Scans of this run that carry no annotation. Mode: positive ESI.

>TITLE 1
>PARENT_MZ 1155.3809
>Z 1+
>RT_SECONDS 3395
Product m/z & abundance \\
1139.826 & 296 \\
1139.125 & 339 \\
1137.837 & 999 \\
1095.737 & 517 \\
1094.910 & 574 \\
1094.281 & 285 \\
1075.844 & 398 \\
1069.257 & 392 \\
996.091 & 472 \\
857.779 & 286 \\
787.512 & 286 \\
777.932 & 506 \\
769.026 & 396 \\
755.621 & 267 \\
748.713 & 511 \\
723.615 & 305 \\
721.682 & 271 \\
637.502 & 980 \\
574.120 & 351 \\
509.321 & 350 \\
507.292 & 286 \\
437.423 & 799 \\
END

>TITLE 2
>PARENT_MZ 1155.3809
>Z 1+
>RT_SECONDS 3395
Product m/z & abundance \\
1138.002 & 518 \\
1136.914 & 999 \\
1127.613 & 182 \\
1119.071 & 268 \\
1104.370 & 370 \\
1096.253 & 263 \\
1091.415 & 312 \\
1049.017 & 240 \\
986.367 & 226 \\
913.380 & 241 \\
910.919 & 302 \\
890.979 & 801 \\
884.224 & 200 \\
861.871 & 182 \\
789.730 & 402 \\
756.802 & 212 \\
739.749 & 269 \\
721.696 & 306 \\
695.796 & 242 \\
668.016 & 310 \\
616.672 & 291 \\
559.543 & 247 \\
END

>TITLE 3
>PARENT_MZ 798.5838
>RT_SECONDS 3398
Product m/z & abundance \\
755.556 & 392 \\
739.593 & 78 \\
738.623 & 83 \\
675.639 & 44 \\
657.672 & 999 \\
656.712 & 202 \\
655.666 & 83 \\
184.995 & 46 \\
184.022 & 239 \\
END

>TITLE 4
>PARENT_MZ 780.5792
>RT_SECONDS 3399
Product m/z & abundance \\
762.645 & 106 \\
721.574 & 60 \\
640.304 & 44 \\
639.642 & 999 \\
394.314 & 130 \\
393.314 & 245 \\
392.328 & 228 \\
391.320 & 96 \\
390.311 & 84 \\
389.338 & 88 \\
388.336 & 108 \\
387.319 & 65 \\
END

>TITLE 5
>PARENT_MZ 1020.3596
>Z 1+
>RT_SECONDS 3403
Product m/z & abundance \\
1002.925 & 406 \\
1002.037 & 872 \\
964.851 & 552 \\
961.778 & 303 \\
960.658 & 523 \\
959.055 & 395 \\
957.973 & 999 \\
931.883 & 470 \\
920.887 & 420 \\
906.841 & 318 \\
902.721 & 382 \\
890.754 & 558 \\
882.057 & 316 \\
840.737 & 402 \\
826.771 & 315 \\
795.597 & 340 \\
775.621 & 381 \\
772.172 & 404 \\
747.714 & 389 \\
655.777 & 455 \\
613.536 & 310 \\
584.557 & 318 \\
END

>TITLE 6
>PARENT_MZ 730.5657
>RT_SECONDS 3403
Product m/z & abundance \\
712.641 & 156 \\
589.609 & 999 \\
394.305 & 110 \\
393.304 & 169 \\
392.315 & 255 \\
391.310 & 243 \\
390.291 & 152 \\
366.300 & 96 \\
365.278 & 117 \\
364.295 & 81 \\
340.292 & 56 \\
339.283 & 60 \\
END

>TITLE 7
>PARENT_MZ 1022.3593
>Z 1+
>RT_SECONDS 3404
Product m/z & abundance \\
1004.773 & 999 \\
1003.930 & 888 \\
994.665 & 240 \\
978.864 & 218 \\
978.037 & 214 \\
973.027 & 328 \\
962.938 & 333 \\
961.780 & 487 \\
959.335 & 333 \\
896.614 & 256 \\
840.732 & 588 \\
834.644 & 242 \\
811.776 & 309 \\
803.588 & 447 \\
697.292 & 331 \\
690.452 & 226 \\
689.699 & 226 \\
627.632 & 683 \\
590.375 & 249 \\
584.515 & 338 \\
446.221 & 228 \\
320.396 & 294 \\
END

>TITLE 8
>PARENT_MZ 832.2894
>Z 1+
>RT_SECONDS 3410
Product m/z & abundance \\
773.506 & 85 \\
649.513 & 999 \\
648.563 & 102 \\
627.532 & 140 \\
355.069 & 95 \\
341.304 & 85 \\
237.078 & 97 \\
184.072 & 992 \\
146.981 & 511 \\
END

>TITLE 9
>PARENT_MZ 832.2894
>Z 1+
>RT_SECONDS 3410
Product m/z & abundance \\
773.583 & 999 \\
772.637 & 124 \\
755.240 & 82 \\
649.563 & 143 \\
647.588 & 59 \\
183.984 & 42 \\
END

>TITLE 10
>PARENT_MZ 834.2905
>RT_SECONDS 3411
Product m/z & abundance \\
775.617 & 999 \\
774.658 & 140 \\
651.612 & 200 \\
184.040 & 61 \\
END

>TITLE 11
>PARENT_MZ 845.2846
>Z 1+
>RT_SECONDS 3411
Product m/z & abundance \\
828.832 & 69 \\
827.976 & 54 \\
802.687 & 42 \\
787.619 & 497 \\
786.659 & 270 \\
705.655 & 999 \\
663.611 & 57 \\
661.663 & 68 \\
184.086 & 117 \\
END

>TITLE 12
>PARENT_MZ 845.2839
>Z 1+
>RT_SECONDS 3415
Product m/z & abundance \\
827.772 & 134 \\
826.754 & 121 \\
802.628 & 118 \\
801.568 & 198 \\
799.595 & 47 \\
787.614 & 41 \\
786.627 & 568 \\
785.625 & 999 \\
784.772 & 72 \\
722.750 & 40 \\
704.600 & 102 \\
703.702 & 169 \\
662.714 & 41 \\
661.585 & 58 \\
660.666 & 55 \\
184.052 & 138 \\
END

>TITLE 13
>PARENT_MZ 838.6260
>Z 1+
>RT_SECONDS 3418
Product m/z & abundance \\
791.610 & 41 \\
779.685 & 67 \\
778.659 & 139 \\
756.608 & 56 \\
653.610 & 641 \\
652.676 & 52 \\
184.927 & 82 \\
184.010 & 999 \\
END

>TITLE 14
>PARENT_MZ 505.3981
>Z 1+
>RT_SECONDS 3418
Product m/z & abundance \\
489.195 & 67 \\
488.427 & 237 \\
487.445 & 999 \\
477.566 & 55 \\
469.536 & 121 \\
460.346 & 213 \\
455.476 & 92 \\
449.490 & 60 \\
447.322 & 144 \\
446.326 & 68 \\
445.465 & 132 \\
431.442 & 81 \\
430.755 & 56 \\
417.245 & 117 \\
415.055 & 80 \\
364.274 & 104 \\
283.165 & 106 \\
281.339 & 63 \\
225.182 & 51 \\
221.118 & 57 \\
195.095 & 45 \\
165.135 & 47 \\
END

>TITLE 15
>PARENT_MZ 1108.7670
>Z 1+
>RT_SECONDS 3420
Product m/z & abundance \\
1090.876 & 999 \\
1049.626 & 41 \\
1048.859 & 72 \\
973.904 & 42 \\
946.993 & 79 \\
928.750 & 90 \\
784.688 & 60 \\
766.877 & 76 \\
622.763 & 87 \\
604.637 & 438 \\
586.704 & 47 \\
472.163 & 61 \\
END

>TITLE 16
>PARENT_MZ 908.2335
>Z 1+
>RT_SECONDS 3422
Product m/z & abundance \\
429.088 & 90 \\
359.027 & 404 \\
355.068 & 999 \\
341.016 & 224 \\
299.060 & 303 \\
285.008 & 412 \\
281.050 & 255 \\
266.997 & 61 \\
225.041 & 116 \\
223.062 & 136 \\
221.084 & 45 \\
149.044 & 122 \\
END

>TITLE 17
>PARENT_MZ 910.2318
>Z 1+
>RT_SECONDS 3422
Product m/z & abundance \\
822.971 & 65 \\
429.078 & 66 \\
361.024 & 161 \\
360.027 & 134 \\
359.026 & 360 \\
357.067 & 468 \\
356.068 & 399 \\
355.068 & 999 \\
343.014 & 156 \\
342.016 & 96 \\
341.017 & 251 \\
300.059 & 118 \\
299.060 & 390 \\
287.005 & 123 \\
286.007 & 154 \\
285.009 & 410 \\
283.015 & 171 \\
282.046 & 95 \\
281.049 & 284 \\
225.042 & 181 \\
223.062 & 179 \\
149.044 & 198 \\
END

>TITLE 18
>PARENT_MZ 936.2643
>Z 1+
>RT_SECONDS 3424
Product m/z & abundance \\
918.704 & 698 \\
917.610 & 607 \\
885.636 & 150 \\
877.777 & 664 \\
876.662 & 515 \\
875.731 & 271 \\
855.011 & 152 \\
790.656 & 213 \\
761.087 & 221 \\
757.469 & 173 \\
681.799 & 193 \\
562.505 & 156 \\
519.106 & 209 \\
503.226 & 276 \\
445.233 & 937 \\
429.225 & 322 \\
371.149 & 999 \\
355.115 & 623 \\
341.150 & 209 \\
283.207 & 225 \\
281.192 & 589 \\
207.084 & 342 \\
END

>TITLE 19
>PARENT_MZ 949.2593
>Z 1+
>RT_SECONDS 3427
Product m/z & abundance \\
931.921 & 999 \\
931.022 & 556 \\
917.953 & 263 \\
913.811 & 219 \\
891.283 & 215 \\
889.642 & 556 \\
889.027 & 237 \\
887.820 & 184 \\
869.245 & 304 \\
861.906 & 283 \\
848.013 & 326 \\
806.879 & 163 \\
799.656 & 190 \\
767.781 & 326 \\
758.682 & 191 \\
731.571 & 165 \\
711.600 & 194 \\
665.438 & 215 \\
647.596 & 361 \\
590.763 & 164 \\
505.441 & 344 \\
445.528 & 176 \\
END

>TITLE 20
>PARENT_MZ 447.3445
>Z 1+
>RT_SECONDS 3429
Product m/z & abundance \\
431.084 & 44 \\
307.154 & 361 \\
289.103 & 999 \\
148.993 & 66 \\
141.077 & 680 \\
99.096 & 166 \\
85.078 & 171 \\
END

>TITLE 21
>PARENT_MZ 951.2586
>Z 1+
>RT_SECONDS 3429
Product m/z & abundance \\
933.744 & 999 \\
920.516 & 179 \\
906.828 & 772 \\
905.831 & 266 \\
890.688 & 445 \\
887.718 & 330 \\
880.031 & 224 \\
849.067 & 180 \\
817.734 & 190 \\
812.036 & 225 \\
763.878 & 178 \\
755.974 & 462 \\
700.072 & 274 \\
695.449 & 620 \\
680.700 & 222 \\
592.657 & 223 \\
572.475 & 301 \\
569.647 & 403 \\
567.211 & 291 \\
353.199 & 183 \\
337.194 & 216 \\
313.299 & 376 \\
END

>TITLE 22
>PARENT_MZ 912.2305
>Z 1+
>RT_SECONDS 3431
Product m/z & abundance \\
875.252 & 159 \\
818.631 & 169 \\
730.629 & 154 \\
708.652 & 144 \\
361.024 & 436 \\
360.033 & 190 \\
359.045 & 224 \\
358.065 & 234 \\
357.065 & 999 \\
356.069 & 612 \\
355.067 & 573 \\
347.094 & 142 \\
343.017 & 272 \\
301.060 & 257 \\
299.061 & 336 \\
287.008 & 291 \\
286.007 & 173 \\
285.008 & 339 \\
283.021 & 290 \\
281.050 & 167 \\
184.073 & 208 \\
149.044 & 185 \\
END

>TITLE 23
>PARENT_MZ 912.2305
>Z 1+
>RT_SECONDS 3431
Product m/z & abundance \\
893.699 & 280 \\
522.151 & 235 \\
521.148 & 316 \\
449.110 & 383 \\
448.121 & 436 \\
447.107 & 976 \\
446.158 & 458 \\
445.186 & 452 \\
431.158 & 473 \\
430.194 & 325 \\
374.072 & 356 \\
373.126 & 999 \\
372.138 & 343 \\
371.074 & 507 \\
357.098 & 868 \\
356.116 & 490 \\
355.081 & 464 \\
343.008 & 424 \\
340.997 & 260 \\
283.032 & 409 \\
281.976 & 354 \\
280.972 & 366 \\
END

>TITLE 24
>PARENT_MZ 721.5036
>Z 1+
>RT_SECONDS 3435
Product m/z & abundance \\
598.551 & 53 \\
186.077 & 112 \\
185.076 & 253 \\
184.072 & 999 \\
146.981 & 42 \\
124.999 & 63 \\
END

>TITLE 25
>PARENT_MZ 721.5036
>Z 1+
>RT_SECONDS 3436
Product m/z & abundance \\
598.571 & 999 \\
581.570 & 73 \\
185.940 & 121 \\
184.971 & 261 \\
184.004 & 920 \\
END

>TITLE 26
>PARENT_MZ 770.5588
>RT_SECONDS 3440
Product m/z & abundance \\
727.573 & 97 \\
726.573 & 163 \\
711.563 & 126 \\
710.602 & 87 \\
630.361 & 45 \\
629.617 & 999 \\
628.674 & 106 \\
184.045 & 141 \\
END

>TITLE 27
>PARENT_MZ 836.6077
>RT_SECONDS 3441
Product m/z & abundance \\
777.606 & 371 \\
776.626 & 991 \\
775.750 & 82 \\
653.584 & 52 \\
652.598 & 159 \\
651.621 & 999 \\
184.044 & 343 \\
END

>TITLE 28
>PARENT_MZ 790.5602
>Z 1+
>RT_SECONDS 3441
Product m/z & abundance \\
649.513 & 186 \\
605.547 & 66 \\
506.259 & 40 \\
385.272 & 91 \\
262.252 & 63 \\
186.077 & 63 \\
185.076 & 87 \\
184.072 & 999 \\
164.007 & 95 \\
120.966 & 54 \\
END

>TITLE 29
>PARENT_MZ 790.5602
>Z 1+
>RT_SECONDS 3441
Product m/z & abundance \\
772.657 & 55 \\
747.559 & 180 \\
649.574 & 183 \\
605.618 & 999 \\
406.328 & 227 \\
385.276 & 67 \\
184.012 & 95 \\
END

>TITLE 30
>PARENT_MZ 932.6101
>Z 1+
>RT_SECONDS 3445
Product m/z & abundance \\
915.918 & 158 \\
914.748 & 999 \\
900.615 & 222 \\
887.801 & 210 \\
874.949 & 137 \\
872.711 & 523 \\
871.514 & 101 \\
869.830 & 403 \\
851.922 & 162 \\
847.740 & 135 \\
833.664 & 131 \\
830.615 & 188 \\
823.746 & 149 \\
793.001 & 119 \\
768.533 & 122 \\
745.267 & 135 \\
726.058 & 119 \\
665.561 & 109 \\
648.316 & 204 \\
627.649 & 766 \\
588.260 & 113 \\
529.384 & 106 \\
END

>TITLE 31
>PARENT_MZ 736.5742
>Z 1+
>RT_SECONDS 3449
Product m/z & abundance \\
294.314 & 59 \\
266.283 & 67 \\
186.077 & 114 \\
185.076 & 234 \\
184.072 & 999 \\
END

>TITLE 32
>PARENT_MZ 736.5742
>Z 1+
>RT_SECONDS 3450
Product m/z & abundance \\
186.029 & 111 \\
185.021 & 281 \\
184.031 & 999 \\
END

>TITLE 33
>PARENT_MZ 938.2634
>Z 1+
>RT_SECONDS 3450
Product m/z & abundance \\
921.685 & 180 \\
920.841 & 999 \\
920.061 & 877 \\
902.033 & 181 \\
881.627 & 192 \\
878.814 & 559 \\
877.714 & 233 \\
798.830 & 174 \\
774.934 & 234 \\
682.580 & 173 \\
678.707 & 219 \\
654.439 & 261 \\
492.459 & 229 \\
447.111 & 171 \\
445.167 & 436 \\
372.137 & 275 \\
371.182 & 249 \\
343.158 & 439 \\
283.135 & 203 \\
281.063 & 239 \\
267.143 & 233 \\
265.101 & 172 \\
END

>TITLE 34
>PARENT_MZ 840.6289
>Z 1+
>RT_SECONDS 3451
Product m/z & abundance \\
822.691 & 50 \\
782.717 & 47 \\
781.681 & 49 \\
655.661 & 999 \\
186.102 & 58 \\
185.005 & 185 \\
184.026 & 939 \\
END

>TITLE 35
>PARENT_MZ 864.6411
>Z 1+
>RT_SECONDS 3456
Product m/z & abundance \\
846.714 & 76 \\
805.703 & 102 \\
782.706 & 190 \\
777.711 & 55 \\
679.689 & 173 \\
183.989 & 999 \\
END

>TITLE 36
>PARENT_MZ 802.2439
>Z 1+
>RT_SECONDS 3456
Product m/z & abundance \\
784.734 & 108 \\
783.725 & 91 \\
759.561 & 999 \\
758.554 & 728 \\
757.743 & 66 \\
743.673 & 45 \\
742.626 & 56 \\
679.590 & 109 \\
678.611 & 262 \\
677.578 & 351 \\
661.626 & 136 \\
660.614 & 154 \\
418.296 & 78 \\
184.931 & 111 \\
183.965 & 712 \\
END

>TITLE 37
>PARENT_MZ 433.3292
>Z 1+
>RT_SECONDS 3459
Product m/z & abundance \\
424.062 & 89 \\
416.358 & 78 \\
415.384 & 194 \\
345.065 & 47 \\
322.917 & 339 \\
321.664 & 48 \\
320.909 & 517 \\
318.991 & 47 \\
307.159 & 273 \\
293.154 & 321 \\
289.757 & 45 \\
289.052 & 999 \\
275.095 & 969 \\
210.944 & 53 \\
208.975 & 45 \\
148.986 & 198 \\
141.091 & 580 \\
127.076 & 667 \\
99.112 & 153 \\
85.094 & 296 \\
END

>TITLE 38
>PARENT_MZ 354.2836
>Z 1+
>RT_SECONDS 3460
Product m/z & abundance \\
337.246 & 343 \\
336.402 & 71 \\
266.931 & 51 \\
175.062 & 727 \\
103.087 & 999 \\
END

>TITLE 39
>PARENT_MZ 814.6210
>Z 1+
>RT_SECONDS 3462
Product m/z & abundance \\
796.780 & 89 \\
795.906 & 61 \\
771.529 & 73 \\
673.570 & 41 \\
629.631 & 260 \\
186.014 & 89 \\
185.006 & 265 \\
184.017 & 999 \\
END

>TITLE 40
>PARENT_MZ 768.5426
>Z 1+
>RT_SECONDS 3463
Product m/z & abundance \\
725.596 & 303 \\
709.618 & 548 \\
708.802 & 52 \\
628.321 & 54 \\
627.637 & 999 \\
END

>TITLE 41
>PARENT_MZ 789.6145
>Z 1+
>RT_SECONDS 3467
Product m/z & abundance \\
746.608 & 98 \\
745.587 & 65 \\
184.975 & 161 \\
184.016 & 999 \\
END

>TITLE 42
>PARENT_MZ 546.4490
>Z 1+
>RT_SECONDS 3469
Product m/z & abundance \\
529.505 & 999 \\
528.510 & 734 \\
527.459 & 78 \\
504.700 & 49 \\
501.423 & 116 \\
490.482 & 97 \\
487.383 & 67 \\
486.471 & 63 \\
483.346 & 86 \\
465.404 & 49 \\
447.415 & 891 \\
403.359 & 48 \\
265.272 & 43 \\
264.194 & 41 \\
END

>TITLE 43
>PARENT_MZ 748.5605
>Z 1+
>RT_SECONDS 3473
Product m/z & abundance \\
730.631 & 62 \\
624.608 & 295 \\
607.595 & 559 \\
606.652 & 81 \\
605.629 & 69 \\
385.361 & 64 \\
364.248 & 142 \\
185.974 & 63 \\
184.994 & 149 \\
184.001 & 999 \\
END

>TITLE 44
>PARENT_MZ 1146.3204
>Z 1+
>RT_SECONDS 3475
Product m/z & abundance \\
1112.206 & 999 \\
504.075 & 57 \\
503.177 & 43 \\
445.203 & 53 \\
430.141 & 205 \\
429.132 & 242 \\
371.082 & 70 \\
356.055 & 95 \\
355.011 & 262 \\
342.078 & 53 \\
341.059 & 75 \\
281.074 & 80 \\
END

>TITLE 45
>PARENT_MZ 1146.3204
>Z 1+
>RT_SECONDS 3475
Product m/z & abundance \\
1111.158 & 999 \\
1109.695 & 51 \\
1095.090 & 49 \\
577.164 & 41 \\
503.120 & 177 \\
445.099 & 94 \\
429.095 & 467 \\
371.054 & 106 \\
355.077 & 372 \\
341.023 & 136 \\
281.046 & 62 \\
267.009 & 45 \\
END

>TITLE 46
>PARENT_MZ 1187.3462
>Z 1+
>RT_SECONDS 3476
Product m/z & abundance \\
1153.245 & 426 \\
1129.195 & 484 \\
1113.800 & 999 \\
1103.425 & 527 \\
1091.118 & 574 \\
1086.065 & 717 \\
887.698 & 776 \\
883.560 & 831 \\
873.585 & 823 \\
807.748 & 819 \\
775.234 & 433 \\
769.611 & 808 \\
761.617 & 579 \\
756.521 & 492 \\
754.951 & 787 \\
625.365 & 517 \\
608.386 & 470 \\
604.173 & 436 \\
563.837 & 500 \\
523.443 & 462 \\
461.460 & 478 \\
450.419 & 858 \\
END

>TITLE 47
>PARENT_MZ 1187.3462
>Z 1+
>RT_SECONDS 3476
Product m/z & abundance \\
1170.519 & 136 \\
1169.019 & 999 \\
1159.875 & 196 \\
1157.453 & 160 \\
1152.161 & 222 \\
1129.022 & 153 \\
1076.140 & 125 \\
1045.019 & 444 \\
872.983 & 473 \\
844.648 & 127 \\
831.727 & 284 \\
768.807 & 269 \\
765.066 & 133 \\
747.737 & 123 \\
734.755 & 143 \\
726.929 & 180 \\
701.672 & 186 \\
661.347 & 125 \\
552.586 & 154 \\
524.870 & 137 \\
514.923 & 160 \\
480.169 & 160 \\
END

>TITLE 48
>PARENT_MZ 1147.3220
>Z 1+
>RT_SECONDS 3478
Product m/z & abundance \\
1114.897 & 61 \\
1114.209 & 999 \\
1113.261 & 195 \\
1098.326 & 41 \\
504.181 & 122 \\
503.198 & 49 \\
446.219 & 40 \\
432.167 & 99 \\
431.164 & 173 \\
430.244 & 182 \\
429.100 & 152 \\
372.160 & 81 \\
371.308 & 48 \\
358.080 & 42 \\
357.096 & 92 \\
356.082 & 94 \\
355.116 & 184 \\
343.045 & 57 \\
281.970 & 72 \\
281.071 & 56 \\
267.077 & 45 \\
END

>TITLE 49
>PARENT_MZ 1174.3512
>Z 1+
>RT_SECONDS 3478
Product m/z & abundance \\
1157.271 & 81 \\
1112.407 & 421 \\
1111.718 & 61 \\
890.252 & 120 \\
652.200 & 79 \\
577.222 & 73 \\
504.196 & 91 \\
503.128 & 105 \\
445.228 & 149 \\
431.396 & 73 \\
430.101 & 474 \\
429.073 & 999 \\
372.124 & 59 \\
371.207 & 87 \\
356.117 & 372 \\
355.062 & 819 \\
342.097 & 174 \\
341.092 & 259 \\
325.060 & 169 \\
282.067 & 134 \\
281.028 & 161 \\
267.013 & 151 \\
END

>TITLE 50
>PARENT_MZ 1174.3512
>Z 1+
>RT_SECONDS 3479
Product m/z & abundance \\
1156.049 & 43 \\
1111.464 & 288 \\
1110.767 & 103 \\
1095.105 & 53 \\
577.213 & 47 \\
519.191 & 57 \\
503.219 & 372 \\
445.259 & 170 \\
429.106 & 999 \\
371.190 & 140 \\
355.055 & 794 \\
341.067 & 322 \\
325.026 & 151 \\
280.968 & 309 \\
267.038 & 106 \\
END

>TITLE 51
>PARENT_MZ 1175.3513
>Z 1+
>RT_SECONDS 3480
Product m/z & abundance \\
1114.366 & 473 \\
579.425 & 160 \\
505.208 & 181 \\
504.036 & 188 \\
447.181 & 122 \\
445.216 & 392 \\
432.200 & 409 \\
431.158 & 601 \\
430.051 & 965 \\
429.088 & 999 \\
415.096 & 117 \\
372.139 & 282 \\
371.132 & 350 \\
357.175 & 504 \\
356.149 & 454 \\
355.081 & 499 \\
344.029 & 154 \\
343.020 & 258 \\
342.129 & 242 \\
327.086 & 204 \\
281.139 & 439 \\
266.031 & 132 \\
END

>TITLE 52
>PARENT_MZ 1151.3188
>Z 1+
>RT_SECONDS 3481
Product m/z & abundance \\
1116.259 & 999 \\
1114.732 & 108 \\
506.122 & 78 \\
505.084 & 51 \\
503.154 & 53 \\
433.055 & 43 \\
432.106 & 103 \\
431.145 & 137 \\
430.148 & 109 \\
358.085 & 47 \\
357.218 & 200 \\
356.086 & 81 \\
355.078 & 115 \\
END

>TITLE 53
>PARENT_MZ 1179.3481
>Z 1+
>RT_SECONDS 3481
Product m/z & abundance \\
1116.392 & 673 \\
1115.491 & 319 \\
507.225 & 170 \\
506.125 & 195 \\
505.161 & 384 \\
448.093 & 146 \\
447.287 & 170 \\
433.143 & 383 \\
432.152 & 999 \\
431.168 & 610 \\
430.205 & 563 \\
429.099 & 308 \\
373.215 & 222 \\
371.155 & 179 \\
358.106 & 323 \\
357.138 & 599 \\
356.159 & 357 \\
355.132 & 351 \\
343.106 & 228 \\
342.063 & 301 \\
341.053 & 322 \\
281.106 & 301 \\
END

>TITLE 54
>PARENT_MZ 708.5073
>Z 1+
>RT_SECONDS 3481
Product m/z & abundance \\
607.388 & 67 \\
551.326 & 384 \\
495.264 & 999 \\
439.202 & 232 \\
184.072 & 69 \\
END

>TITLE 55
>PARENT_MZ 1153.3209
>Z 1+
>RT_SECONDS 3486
Product m/z & abundance \\
1099.633 & 764 \\
1024.946 & 879 \\
973.216 & 696 \\
586.138 & 780 \\
549.670 & 631 \\
478.292 & 801 \\
468.546 & 703 \\
432.045 & 633 \\
370.391 & 580 \\
369.673 & 775 \\
359.345 & 727 \\
358.404 & 846 \\
292.089 & 632 \\
225.938 & 630 \\
128.142 & 999 \\
114.865 & 623 \\
END

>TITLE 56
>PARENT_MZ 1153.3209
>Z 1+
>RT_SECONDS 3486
Product m/z & abundance \\
1118.452 & 999 \\
END

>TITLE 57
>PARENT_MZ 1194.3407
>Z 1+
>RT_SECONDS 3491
Product m/z & abundance \\
1178.287 & 636 \\
1177.096 & 999 \\
1176.176 & 842 \\
1158.287 & 465 \\
1150.429 & 487 \\
1149.173 & 287 \\
1131.207 & 261 \\
1049.043 & 237 \\
1034.900 & 239 \\
1019.868 & 229 \\
950.707 & 256 \\
921.020 & 237 \\
905.775 & 245 \\
895.141 & 237 \\
865.085 & 293 \\
826.675 & 278 \\
800.179 & 315 \\
784.793 & 239 \\
776.988 & 418 \\
743.707 & 237 \\
609.671 & 261 \\
568.561 & 242 \\
END

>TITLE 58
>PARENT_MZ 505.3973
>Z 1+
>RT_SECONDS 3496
Product m/z & abundance \\
488.367 & 199 \\
487.465 & 999 \\
486.697 & 203 \\
475.106 & 54 \\
469.491 & 70 \\
463.373 & 142 \\
460.139 & 484 \\
455.523 & 55 \\
448.343 & 57 \\
447.329 & 401 \\
445.335 & 162 \\
442.308 & 79 \\
431.407 & 52 \\
417.008 & 273 \\
415.156 & 74 \\
403.497 & 57 \\
343.198 & 113 \\
283.012 & 423 \\
282.068 & 169 \\
280.910 & 247 \\
249.259 & 53 \\
221.183 & 52 \\
END

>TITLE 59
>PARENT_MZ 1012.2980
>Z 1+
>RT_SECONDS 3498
Product m/z & abundance \\
993.945 & 194 \\
977.370 & 365 \\
975.415 & 63 \\
963.363 & 999 \\
962.563 & 227 \\
961.688 & 99 \\
956.543 & 102 \\
955.795 & 66 \\
899.592 & 77 \\
725.299 & 76 \\
651.189 & 69 \\
503.155 & 565 \\
445.170 & 139 \\
429.066 & 608 \\
399.155 & 62 \\
371.083 & 106 \\
355.062 & 287 \\
341.012 & 219 \\
324.910 & 61 \\
281.049 & 283 \\
267.056 & 54 \\
END

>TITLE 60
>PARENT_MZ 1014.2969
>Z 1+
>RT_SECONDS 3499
Product m/z & abundance \\
996.751 & 111 \\
995.869 & 96 \\
979.314 & 562 \\
965.381 & 999 \\
964.386 & 157 \\
954.168 & 88 \\
949.108 & 85 \\
810.819 & 65 \\
505.183 & 555 \\
504.196 & 264 \\
503.091 & 309 \\
445.157 & 163 \\
431.146 & 207 \\
430.096 & 205 \\
429.188 & 385 \\
371.201 & 67 \\
357.101 & 110 \\
356.107 & 223 \\
355.042 & 392 \\
341.074 & 150 \\
281.969 & 203 \\
281.028 & 207 \\
END

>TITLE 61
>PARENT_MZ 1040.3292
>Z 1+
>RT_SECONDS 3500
Product m/z & abundance \\
1021.883 & 64 \\
977.326 & 263 \\
963.804 & 57 \\
963.132 & 368 \\
519.277 & 53 \\
503.139 & 999 \\
445.215 & 212 \\
429.083 & 983 \\
371.098 & 179 \\
355.052 & 579 \\
341.050 & 283 \\
327.027 & 51 \\
325.038 & 44 \\
281.053 & 488 \\
267.020 & 116 \\
265.117 & 42 \\
END

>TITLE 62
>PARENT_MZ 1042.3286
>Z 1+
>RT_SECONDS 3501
Product m/z & abundance \\
979.496 & 614 \\
965.134 & 999 \\
949.034 & 198 \\
521.353 & 185 \\
505.234 & 619 \\
504.190 & 697 \\
503.215 & 553 \\
445.132 & 282 \\
431.194 & 858 \\
430.274 & 629 \\
429.190 & 446 \\
372.206 & 366 \\
371.205 & 316 \\
357.172 & 319 \\
356.348 & 182 \\
355.195 & 520 \\
343.099 & 212 \\
342.096 & 117 \\
341.142 & 213 \\
283.058 & 152 \\
281.070 & 559 \\
266.961 & 225 \\
END

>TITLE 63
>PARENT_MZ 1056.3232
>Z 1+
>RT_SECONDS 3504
Product m/z & abundance \\
1039.212 & 334 \\
1037.891 & 234 \\
996.470 & 171 \\
952.825 & 89 \\
944.937 & 164 \\
942.993 & 226 \\
880.785 & 116 \\
877.793 & 106 \\
743.623 & 502 \\
655.609 & 92 \\
645.582 & 144 \\
559.620 & 74 \\
527.450 & 76 \\
503.416 & 141 \\
479.308 & 141 \\
434.369 & 82 \\
433.349 & 999 \\
432.197 & 104 \\
416.363 & 139 \\
389.357 & 76 \\
355.165 & 90 \\
257.269 & 67 \\
END

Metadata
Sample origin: Mus musculus
Mass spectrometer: LTQ Orbitrap Velos Pro
Study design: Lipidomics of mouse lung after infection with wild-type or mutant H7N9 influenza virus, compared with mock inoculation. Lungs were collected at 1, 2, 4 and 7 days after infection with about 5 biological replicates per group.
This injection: time: 2 days; material: lung; method: lipidomics LC-MS/MS positive mode, LTQ Orbitrap Velos Pro
Project: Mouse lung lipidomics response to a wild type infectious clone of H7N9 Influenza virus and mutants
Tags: omics, lipidomics, H7N9
MassIVE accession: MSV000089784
